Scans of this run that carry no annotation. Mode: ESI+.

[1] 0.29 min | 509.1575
281.0787;1.000 251.0685;0.374 282.0814;0.200 299.0908;0.186 265.0834;0.086 252.0720;0.077
269.0801;0.052 300.0940;0.043

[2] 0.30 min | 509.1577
281.0791;1.000 251.0683;0.406 299.0910;0.205 282.0834;0.171 265.0851;0.102 269.0777;0.089
252.0719;0.071 300.0944;0.043

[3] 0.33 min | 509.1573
281.0794;1.000 251.0696;0.407 299.0893;0.167 282.0807;0.131 265.0854;0.086 269.0764;0.060
252.0720;0.053

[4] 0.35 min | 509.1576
281.0792;1.000 251.0686;0.541 282.0822;0.196 299.0891;0.193 252.0709;0.096 265.0846;0.093
269.0800;0.083

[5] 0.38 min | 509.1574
281.0793;1.000 251.0681;0.418 299.0893;0.162 282.0809;0.161 265.0882;0.089 252.0711;0.071
269.0818;0.055

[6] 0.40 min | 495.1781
265.0840;1.000 267.0992;0.579 251.0671;0.411 266.0864;0.142 252.0721;0.099 269.0791;0.089
268.1021;0.089

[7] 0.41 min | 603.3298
345.2394;1.000 81.0312;0.419 346.2455;0.400 243.1725;0.357 125.0584;0.257 349.1391;0.235
327.1570;0.208 491.1451;0.165 281.0758;0.148 386.1122;0.128

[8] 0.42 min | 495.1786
265.0836;1.000 267.1007;0.536 251.0694;0.396 266.0866;0.134 268.1061;0.128 285.1078;0.061
252.0716;0.050

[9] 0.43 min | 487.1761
259.0971;1.000 229.0863;0.221 260.0991;0.182 243.1013;0.145 229.0499;0.075 245.1186;0.067
189.0544;0.054 217.0499;0.053 205.0489;0.040

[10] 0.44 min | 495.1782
265.0846;1.000 267.0996;0.569 251.0682;0.459 266.0868;0.133 268.1053;0.068 269.0788;0.066
285.1088;0.063 380.1154;0.048 252.0722;0.047

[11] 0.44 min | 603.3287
345.2404;1.000 243.1717;0.482 349.1409;0.368 81.0314;0.288 346.2415;0.177 327.1588;0.142
281.0759;0.128 259.1008;0.106 125.0566;0.097 213.0531;0.088

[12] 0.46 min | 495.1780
265.0840;1.000 267.1002;0.482 251.0688;0.408 266.0846;0.154 269.0758;0.091 268.1022;0.068
229.0859;0.047 252.0721;0.043

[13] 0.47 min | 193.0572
170.0397;1.000 161.0331;0.725 178.0326;0.560 172.0298;0.404 160.0140;0.395 131.9809;0.385
143.0281;0.376 133.0413;0.358 79.9474;0.312 134.0233;0.312

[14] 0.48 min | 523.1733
265.0859;1.000 281.0790;0.677 267.0990;0.487 259.0918;0.254 282.0835;0.198 266.0800;0.197
245.1200;0.184 521.1219;0.156 260.0979;0.135 285.1122;0.112

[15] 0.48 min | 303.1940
281.0756;1.000 290.0846;1.000 229.0855;0.648 272.0675;0.597 107.0867;0.502 108.0890;0.339
243.1662;0.335 263.0629;0.305 259.0981;0.296 173.0356;0.253

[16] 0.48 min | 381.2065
313.1429;1.000 371.1046;0.632 266.0677;0.247 257.0714;0.234 362.1010;0.193 372.1066;0.173
229.0919;0.172 271.0972;0.146 275.0743;0.136 215.0308;0.129

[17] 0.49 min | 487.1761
259.0974;1.000 229.0864;0.211 260.1007;0.195 243.1017;0.119 229.0501;0.102 189.0543;0.085
245.1198;0.067 217.0492;0.063 205.0496;0.050 201.0540;0.043

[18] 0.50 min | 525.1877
265.0856;1.000 281.0785;0.765 267.0981;0.290 266.0876;0.129 163.1490;0.124 141.0224;0.115
282.0913;0.109 405.1265;0.109 371.0984;0.095 259.0998;0.089

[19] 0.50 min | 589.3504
345.2407;1.000 349.1403;0.358 265.0848;0.324 243.1696;0.261 346.2440;0.224 81.0320;0.220
125.0572;0.206 327.1635;0.106 371.1093;0.100 350.1451;0.098

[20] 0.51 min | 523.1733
265.0848;1.000 281.0801;0.516 267.1001;0.377 259.0963;0.191 405.1223;0.171 245.1167;0.169
260.1004;0.115 282.0802;0.113 299.0865;0.109 266.0901;0.096

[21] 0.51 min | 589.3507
345.2410;1.000 125.0563;0.532 265.0865;0.447 243.1753;0.409 349.1412;0.320 81.0311;0.239
346.2481;0.202 259.0940;0.196 244.1809;0.159 371.1043;0.131

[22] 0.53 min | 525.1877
265.0839;1.000 281.0797;0.511 267.0995;0.345 266.0854;0.174 371.1008;0.112 299.0949;0.070
282.0845;0.063 299.1645;0.059 107.0841;0.057 285.1108;0.048

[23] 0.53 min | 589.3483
345.2405;1.000 243.1728;0.499 349.1419;0.331 81.0302;0.261 265.0834;0.240 371.1097;0.239
346.2427;0.215 327.1590;0.192 125.0568;0.187 328.1646;0.182

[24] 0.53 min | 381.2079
313.1444;1.000 371.1026;0.872 229.0872;0.284 266.0700;0.223 314.1457;0.153 201.0561;0.143
285.0468;0.134 152.0682;0.125 275.0803;0.122 379.2162;0.115

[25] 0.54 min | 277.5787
275.0762;1.000 229.0854;0.769 266.0735;0.601 259.0983;0.418 175.0418;0.250 257.0675;0.228
183.0850;0.184 154.0767;0.168 227.0547;0.168 115.0283;0.146

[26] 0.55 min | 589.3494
345.2395;1.000 349.1422;0.371 243.1719;0.359 81.0309;0.246 346.2416;0.212 371.1058;0.194
476.1403;0.174 265.0846;0.171 125.0589;0.152 327.1623;0.100

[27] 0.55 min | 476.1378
251.0677;1.000 229.0858;0.972 230.0900;0.173 269.0782;0.159 245.1160;0.113 252.0716;0.088
175.0377;0.048

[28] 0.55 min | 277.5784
275.0744;1.000 266.0702;0.419 229.0885;0.322 274.0543;0.319 274.0846;0.217 211.0741;0.162
128.0696;0.154 257.1811;0.151 147.0349;0.128 208.0445;0.125

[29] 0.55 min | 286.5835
229.0873;1.000 275.0744;0.258 266.0711;0.215 230.0881;0.110 175.0368;0.095 257.0613;0.072
283.0942;0.071 159.0444;0.064 169.0720;0.063 189.0593;0.059

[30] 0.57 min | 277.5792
266.0699;1.000 259.0969;0.370 275.0733;0.358 155.0847;0.177 152.0309;0.164 265.0525;0.123
260.1038;0.119 257.0547;0.114 229.0923;0.112 230.0542;0.104

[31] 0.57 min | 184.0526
159.9697;1.000 141.9583;0.588 170.0406;0.455 97.9706;0.289 161.0348;0.256 155.0736;0.254
113.9618;0.220 182.0481;0.198 177.9781;0.196 179.0467;0.118

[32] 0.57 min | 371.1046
347.0222;1.000 369.1081;0.492 348.0295;0.427 303.0342;0.358 371.1074;0.324 213.0541;0.308
273.0743;0.271 229.0851;0.259 276.9834;0.249 275.0742;0.221

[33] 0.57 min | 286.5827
229.0871;1.000 266.0712;0.412 275.0752;0.328 187.0400;0.153 257.0625;0.142 283.0907;0.098
175.0405;0.095 243.1052;0.092 201.0516;0.084 226.0496;0.063

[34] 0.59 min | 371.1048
213.0560;1.000 347.0260;0.685 371.1027;0.459 327.1544;0.413 369.1082;0.396 264.0759;0.387
265.0808;0.332 255.0684;0.277 266.0854;0.277 362.1044;0.260

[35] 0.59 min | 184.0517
159.9692;1.000 97.9690;0.703 141.9576;0.531 170.0403;0.236 113.9639;0.168 182.0541;0.167
131.9738;0.154 128.0611;0.110 156.1395;0.110 160.9734;0.110

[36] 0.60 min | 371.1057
347.0219;1.000 213.0591;0.196 348.0203;0.187 329.0100;0.180 229.0866;0.151 369.1075;0.151
273.0787;0.148 285.0247;0.114 282.0847;0.106 369.1322;0.104

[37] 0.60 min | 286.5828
229.0873;1.000 266.0700;0.673 275.0765;0.455 265.0548;0.127 257.0672;0.122 211.0743;0.112
285.0471;0.088 216.9781;0.084 147.0472;0.080 248.0584;0.077

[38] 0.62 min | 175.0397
175.0365;1.000 147.0395;0.323 91.0470;0.102 140.0071;0.102 152.0302;0.102 162.0331;0.097
141.0214;0.092 161.0340;0.092 119.0488;0.089 88.9515;0.084

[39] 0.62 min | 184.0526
141.9596;1.000 159.9697;0.883 170.0394;0.472 113.9645;0.410 97.9689;0.314 182.0475;0.288
161.0350;0.212 131.9731;0.152 152.0309;0.143 123.0459;0.132

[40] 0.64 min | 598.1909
243.1741;1.000 345.2390;0.843 379.0911;0.481 81.0304;0.426 327.1515;0.394 369.1043;0.374
259.0979;0.322 213.0530;0.281 368.1820;0.267 370.0786;0.267

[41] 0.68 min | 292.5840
251.0683;1.000 269.0817;0.252 252.0712;0.124

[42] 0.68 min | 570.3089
345.2414;1.000 243.1726;0.414 125.0569;0.267 81.0313;0.205 346.2451;0.172 327.1595;0.150
163.1492;0.080 183.0997;0.073 229.0833;0.054 244.1766;0.051

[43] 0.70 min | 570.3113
345.2399;1.000 243.1706;0.432 125.0573;0.320 81.0308;0.280 346.2439;0.182 229.0849;0.169
327.1591;0.130 203.1789;0.072 244.1767;0.061 163.1449;0.054

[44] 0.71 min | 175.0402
175.0387;1.000 147.0424;0.189 84.9615;0.073 119.0484;0.072 91.0521;0.062 120.0483;0.059
129.0607;0.052 161.0345;0.048 114.9838;0.047 150.0118;0.042

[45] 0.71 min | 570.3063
345.2408;1.000 243.1722;0.487 81.0311;0.247 125.0576;0.241 346.2456;0.229 163.1484;0.098
229.0867;0.095 327.1548;0.094 183.1024;0.053 107.0862;0.044

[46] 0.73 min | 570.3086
345.2405;1.000 243.1728;0.449 125.0577;0.256 81.0311;0.181 327.1580;0.165 346.2455;0.128
229.0850;0.088 203.1809;0.084 163.1483;0.052 81.0707;0.046

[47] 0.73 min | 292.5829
251.0686;1.000 269.0806;0.214 252.0716;0.120 290.0801;0.062

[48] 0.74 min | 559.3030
331.2270;1.000 347.0209;0.585 328.1639;0.552 243.1741;0.363 175.0387;0.336 259.0981;0.268
327.1609;0.237 365.0912;0.218 303.0247;0.211 229.0836;0.197

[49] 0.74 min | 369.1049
273.0786;1.000 347.0218;0.944 303.0378;0.630 213.0592;0.504 168.0622;0.295 203.1887;0.280
275.0733;0.276 229.0855;0.239 259.0986;0.231 79.0560;0.228

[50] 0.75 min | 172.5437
84.9592;1.000 170.0410;0.452 125.9850;0.422 161.0349;0.339 143.9985;0.257 163.0308;0.239
155.0836;0.230 147.0386;0.191 136.0210;0.187 149.9483;0.161

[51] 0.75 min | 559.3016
331.2226;1.000 347.0207;0.725 328.1586;0.721 81.0292;0.615 327.1617;0.599 329.1658;0.553
229.0862;0.477 259.1015;0.431 243.1704;0.420 285.0175;0.351

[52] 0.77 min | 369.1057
347.0215;1.000 229.0852;0.633 275.0759;0.440 329.0108;0.363 276.9744;0.255 163.1440;0.251
321.0673;0.243 345.0706;0.239 227.0598;0.228 168.0619;0.224

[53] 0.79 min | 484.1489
259.0969;1.000 229.0859;0.205 243.1017;0.135 260.1007;0.107 189.0551;0.066 252.0719;0.066
205.0494;0.063 253.0732;0.061 229.0502;0.057 217.0499;0.042

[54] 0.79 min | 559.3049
331.2270;1.000 328.1599;0.702 327.1592;0.598 243.1725;0.589 347.0236;0.558 259.0951;0.506
329.1597;0.267 81.0321;0.255 557.1127;0.227 303.0326;0.206

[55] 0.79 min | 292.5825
251.0679;1.000 269.0789;0.139 252.0721;0.134 281.0768;0.045

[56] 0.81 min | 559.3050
331.2258;1.000 328.1623;0.791 327.1629;0.765 81.0311;0.471 347.0187;0.442 243.1739;0.305
259.0975;0.282 163.1493;0.212 348.0355;0.201 299.1588;0.198

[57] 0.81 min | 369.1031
347.0273;1.000 229.0827;0.475 141.0281;0.314 285.0183;0.298 251.0630;0.274 303.0373;0.235
175.0412;0.208 275.2876;0.208 329.0126;0.204 365.0847;0.204

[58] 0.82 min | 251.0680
251.0688;1.000 213.0543;0.020 244.7609;0.015 192.9111;0.014 209.0933;0.014 162.0881;0.012
220.9507;0.012 224.0557;0.012 221.8892;0.011 84.9599;0.009

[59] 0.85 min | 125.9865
84.9609;1.000 102.9711;0.095 125.9893;0.080 99.0045;0.059 83.0473;0.055

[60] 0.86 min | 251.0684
251.0692;1.000 229.0841;0.021 195.0636;0.016 105.0285;0.015 107.0506;0.015 249.1177;0.015
119.0818;0.014 248.1228;0.014 166.9595;0.013 159.0295;0.012

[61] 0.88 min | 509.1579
281.0789;1.000 251.0686;0.384 299.0896;0.185 282.0830;0.165 269.0789;0.105 265.0817;0.076
252.0710;0.067 300.0921;0.044

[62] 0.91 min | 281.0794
281.0811;1.000 217.0588;0.133 182.9143;0.086 267.0811;0.080 136.0802;0.075 190.0254;0.066
266.0665;0.059 184.0871;0.058 205.1962;0.058 208.0141;0.058

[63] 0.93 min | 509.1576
281.0792;1.000 251.0694;0.392 299.0892;0.170 282.0819;0.164 265.0832;0.099 252.0726;0.050
269.0779;0.049

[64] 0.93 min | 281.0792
281.0818;1.000 241.0474;0.115 268.0750;0.090 247.0793;0.070 271.0421;0.070 258.0823;0.064
279.2801;0.064 187.1516;0.060 275.0258;0.059 167.1464;0.055

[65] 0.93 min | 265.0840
265.0870;1.000 177.0480;0.214 218.0710;0.119 183.0767;0.114 127.0906;0.093 84.9582;0.081
131.0511;0.079 189.0547;0.079 213.0377;0.079 241.0945;0.079

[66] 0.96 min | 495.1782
265.0839;1.000 267.0994;0.500 251.0679;0.384 266.0889;0.183 268.1055;0.085 252.0720;0.068
269.0773;0.068 285.1120;0.060

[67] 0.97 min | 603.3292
345.2403;1.000 349.1403;0.265 346.2430;0.247 125.0587;0.232 243.1726;0.192 81.0323;0.141
386.1111;0.094 229.0805;0.074 281.0800;0.074 395.1172;0.065

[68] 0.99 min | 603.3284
345.2403;1.000 81.0305;0.275 349.1395;0.272 243.1709;0.240 125.0577;0.215 346.2430;0.164
281.0807;0.152 327.1583;0.120 213.0576;0.113 491.1440;0.087

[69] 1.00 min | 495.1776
265.0841;1.000 267.0999;0.432 251.0680;0.324 266.0868;0.112 268.1036;0.073 285.1116;0.069
269.0783;0.060

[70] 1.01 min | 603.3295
345.2420;1.000 243.1742;0.504 349.1441;0.328 81.0307;0.253 346.2422;0.241 125.0578;0.152
281.0762;0.120 386.1143;0.092 244.1766;0.088 491.1440;0.068

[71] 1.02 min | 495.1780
265.0836;1.000 267.1004;0.501 251.0678;0.370 266.0874;0.190 285.1111;0.069 269.0803;0.055
268.1004;0.054 252.0751;0.052

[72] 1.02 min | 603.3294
345.2409;1.000 243.1729;0.305 125.0574;0.286 349.1429;0.235 346.2433;0.171 81.0309;0.133
327.1611;0.129 386.1152;0.114 183.0984;0.104 281.0778;0.093

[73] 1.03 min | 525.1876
265.0843;1.000 281.0817;0.818 267.0985;0.323 299.0888;0.323 282.0806;0.191 371.1041;0.162
405.1206;0.144 203.1786;0.126 266.0937;0.113 387.1138;0.105

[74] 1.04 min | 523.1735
265.0842;1.000 281.0803;0.651 267.0999;0.361 266.0839;0.313 521.1327;0.187 405.1139;0.145
229.0871;0.140 311.0621;0.129 299.0879;0.116 259.0968;0.110

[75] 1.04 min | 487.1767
259.0966;1.000 229.0862;0.220 260.1013;0.185 243.1015;0.126 189.0536;0.076 229.0497;0.063
245.1170;0.060 217.0495;0.046

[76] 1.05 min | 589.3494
345.2415;1.000 349.1422;0.361 346.2436;0.293 243.1709;0.291 265.0846;0.284 371.1058;0.253
125.0590;0.186 81.0308;0.146 229.0852;0.123 285.0420;0.118

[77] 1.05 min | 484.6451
259.0974;1.000 229.0868;0.215 243.1018;0.122 260.0997;0.120 229.0500;0.070 205.0492;0.064
189.0558;0.056 217.0490;0.049

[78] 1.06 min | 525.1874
265.0851;1.000 281.0771;0.574 267.0974;0.324 266.0880;0.245 282.0797;0.146 405.1187;0.128
229.0870;0.102 387.1194;0.089 371.1036;0.076 367.1570;0.072

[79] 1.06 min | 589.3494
345.2423;1.000 349.1404;0.314 243.1732;0.215 265.0800;0.196 125.0579;0.193 346.2435;0.172
229.0862;0.154 244.1770;0.129 81.0322;0.121 328.1624;0.107

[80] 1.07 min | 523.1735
265.0834;1.000 281.0803;0.442 267.1008;0.172 266.0860;0.140 371.1014;0.095 245.1170;0.083
282.0829;0.079 299.0949;0.067 259.0980;0.061 387.1069;0.057

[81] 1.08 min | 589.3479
345.2400;1.000 243.1719;0.556 81.0329;0.269 265.0846;0.250 266.0681;0.233 349.1401;0.227
125.0580;0.184 371.1090;0.142 244.1821;0.136 349.0578;0.135

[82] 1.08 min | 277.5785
275.0763;1.000 266.0695;0.931 259.0975;0.911 257.0666;0.728 267.0726;0.312 274.0609;0.252
274.0383;0.243 200.0618;0.233 144.8321;0.228 171.0832;0.228

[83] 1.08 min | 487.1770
259.0967;1.000 229.0857;0.257 260.1010;0.193 229.0510;0.102 243.1020;0.097 227.0696;0.063
189.0538;0.062 245.1161;0.057 217.0491;0.049 205.0486;0.044

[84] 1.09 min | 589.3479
345.2399;1.000 349.1416;0.386 243.1726;0.358 346.2429;0.246 81.0314;0.230 265.0810;0.190
371.1054;0.165 327.1577;0.149 476.1397;0.137 125.0589;0.114

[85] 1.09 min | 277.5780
275.0737;1.000 266.0695;0.438 213.0574;0.390 257.0682;0.339 274.0543;0.297 163.0790;0.188
123.0092;0.185 143.0593;0.185 265.0553;0.182 259.0908;0.176

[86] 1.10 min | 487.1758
259.0971;1.000 229.0873;0.244 260.0996;0.212 243.1019;0.166 229.0504;0.104 189.0544;0.088
245.1184;0.068 217.0499;0.064 205.0486;0.058 213.0549;0.044

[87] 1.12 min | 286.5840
229.0877;1.000 275.0791;0.843 266.0719;0.612 257.0631;0.256 265.0545;0.224 283.0899;0.211
185.0616;0.197 230.0850;0.195 274.0563;0.175 213.0550;0.155

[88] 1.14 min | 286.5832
229.0848;1.000 275.0729;0.458 266.0734;0.242 285.0417;0.208 213.0564;0.137 248.0623;0.125
257.0648;0.102 267.0740;0.086 247.0629;0.085 133.0418;0.079

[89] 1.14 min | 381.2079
371.1039;1.000 313.1432;0.497 266.0727;0.288 362.0986;0.234 372.1140;0.177 285.0443;0.165
275.0770;0.157 271.0993;0.139 267.0343;0.136 251.0732;0.130

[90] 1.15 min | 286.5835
275.0750;1.000 229.0869;0.892 266.0711;0.441 175.0388;0.317 248.0609;0.270 213.0533;0.166
257.0628;0.166 185.0601;0.099 183.0813;0.098 265.0492;0.089

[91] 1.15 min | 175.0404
175.0397;1.000 161.0394;0.475 170.0408;0.258 91.0536;0.193 84.9677;0.183 152.0332;0.142
130.0643;0.136 162.0083;0.132 102.0463;0.119 151.0215;0.119

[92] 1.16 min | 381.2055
371.1033;1.000 313.1501;0.689 362.0977;0.495 257.0767;0.354 229.0849;0.254 266.0734;0.252
271.0930;0.179 275.0764;0.179 251.0676;0.154 175.0392;0.127

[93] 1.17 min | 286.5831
275.0767;1.000 229.0869;0.910 266.0722;0.751 283.0913;0.282 257.0652;0.255 175.0413;0.206
285.0427;0.185 248.0608;0.173 213.0504;0.154 245.1257;0.113

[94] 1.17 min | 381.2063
371.1047;1.000 313.1481;0.522 266.0673;0.282 275.0737;0.282 362.0988;0.277 229.0863;0.252
248.0578;0.174 257.0767;0.168 371.0514;0.120 381.2033;0.114

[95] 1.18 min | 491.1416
265.0841;1.000 260.1013;0.246 259.0961;0.200 251.0702;0.198 243.1028;0.166 267.1000;0.154
229.0854;0.150 266.0861;0.128 245.1184;0.100 386.1085;0.074

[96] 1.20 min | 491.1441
265.0840;1.000 259.0978;0.280 251.0686;0.228 260.0998;0.197 267.0995;0.157 243.1033;0.126
245.1175;0.122 229.0860;0.119 386.1078;0.076 266.0893;0.076

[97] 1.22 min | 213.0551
213.0579;1.000 84.9596;0.265 185.0625;0.246 125.9859;0.188 141.0775;0.161 161.0354;0.146
143.9959;0.119 200.0428;0.112 85.9600;0.104 150.0239;0.100

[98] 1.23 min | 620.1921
281.0750;1.000 491.1459;0.700 257.0703;0.590 296.0791;0.590 386.0943;0.590 317.0307;0.570
229.0856;0.550 386.1221;0.510 275.0768;0.500 228.0834;0.490

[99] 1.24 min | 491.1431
265.0835;1.000 259.0967;0.280 260.1004;0.275 251.0687;0.238 267.0993;0.182 229.0854;0.165
266.0854;0.156 243.1019;0.148 386.1067;0.114 245.1160;0.098

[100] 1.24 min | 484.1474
259.0970;1.000 229.0868;0.187 252.0725;0.114 243.1022;0.112 253.0786;0.095 260.0984;0.085
251.0678;0.070 217.0505;0.065 189.0537;0.064 205.0492;0.057

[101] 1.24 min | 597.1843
369.1081;1.000 484.1502;0.646 379.1119;0.625 259.1009;0.416 371.0876;0.346 389.0299;0.325
476.1434;0.317 349.1425;0.313 183.0836;0.292 370.1031;0.292

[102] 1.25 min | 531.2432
259.0962;1.000 303.1914;0.278 163.1479;0.225 403.0794;0.148 229.0505;0.140 256.0460;0.135
229.0855;0.117 81.0320;0.112 260.1001;0.103 230.0905;0.097

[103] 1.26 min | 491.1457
265.0841;1.000 251.0679;0.210 267.0999;0.189 259.0963;0.178 229.0859;0.173 260.1010;0.169
245.1173;0.120 243.1022;0.103 266.0874;0.093 386.1096;0.086

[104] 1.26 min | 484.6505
259.0973;1.000 229.0854;0.249 260.1029;0.117 243.1020;0.093 229.0499;0.090 189.0548;0.075
217.0498;0.068 205.0478;0.064 201.0561;0.059 227.0705;0.048

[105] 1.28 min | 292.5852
251.0694;1.000 269.0766;0.205 252.0728;0.145

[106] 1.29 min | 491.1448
265.0836;1.000 267.0988;0.213 251.0688;0.193 260.0985;0.180 229.0857;0.139 266.0903;0.134
243.1031;0.109 259.0952;0.108 245.1186;0.098 386.1060;0.074

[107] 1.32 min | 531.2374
259.0994;1.000 303.1950;0.502 229.0856;0.294 230.0895;0.285 315.1031;0.168 419.1289;0.168
387.1121;0.166 244.1761;0.155 81.0324;0.144 385.0754;0.135

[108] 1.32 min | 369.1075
347.0162;1.000 229.0849;0.556 257.0649;0.352 266.0733;0.296 159.0361;0.268 285.0218;0.264
189.0550;0.248 260.9828;0.220 329.0131;0.220 163.1472;0.212

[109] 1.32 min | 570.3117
345.2415;1.000 243.1718;0.446 125.0569;0.197 346.2443;0.171 81.0308;0.121 327.1608;0.095
203.1815;0.063 163.1486;0.045 261.1824;0.041

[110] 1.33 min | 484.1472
259.0978;1.000 229.0869;0.157 243.1010;0.120 260.1013;0.120 229.0519;0.102 205.0506;0.082
253.0735;0.069 189.0547;0.068 251.0736;0.065 252.0709;0.055

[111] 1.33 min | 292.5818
251.0685;1.000 269.0790;0.206 252.0735;0.156

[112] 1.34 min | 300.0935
175.0398;1.000 231.1001;0.820 288.0798;0.314 229.0904;0.306 243.1105;0.260 81.0304;0.253
147.0445;0.211 258.0736;0.207 177.1264;0.199 241.1414;0.192

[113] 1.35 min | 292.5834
251.0691;1.000 269.0801;0.187 252.0687;0.136 290.0838;0.050

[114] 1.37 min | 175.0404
175.0388;1.000 170.0432;0.610 147.0440;0.317 119.0877;0.157 170.0807;0.147 121.0302;0.134
159.1188;0.118 92.0578;0.102 160.0277;0.102 89.9605;0.097

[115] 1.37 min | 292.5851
251.0692;1.000 269.0791;0.237 252.0743;0.124

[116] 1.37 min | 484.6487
259.0966;1.000 229.0866;0.198 260.1015;0.113 229.0497;0.096 205.0511;0.093 243.1046;0.093
217.0475;0.043 189.0557;0.041

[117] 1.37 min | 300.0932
231.1045;1.000 175.0414;0.589 176.0411;0.227 241.1432;0.208 83.0843;0.130 229.0811;0.118
167.0958;0.109 213.0560;0.106 147.0458;0.103 284.1011;0.103

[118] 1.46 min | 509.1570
281.0786;1.000 251.0678;0.525 299.0894;0.177 282.0814;0.176 265.0841;0.129 269.0781;0.084
252.0723;0.071 267.0984;0.049

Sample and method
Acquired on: maXis 4G
Study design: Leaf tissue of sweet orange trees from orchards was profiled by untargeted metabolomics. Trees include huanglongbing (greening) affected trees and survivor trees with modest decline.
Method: maXis 4G LC-MS
Run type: blank
Study: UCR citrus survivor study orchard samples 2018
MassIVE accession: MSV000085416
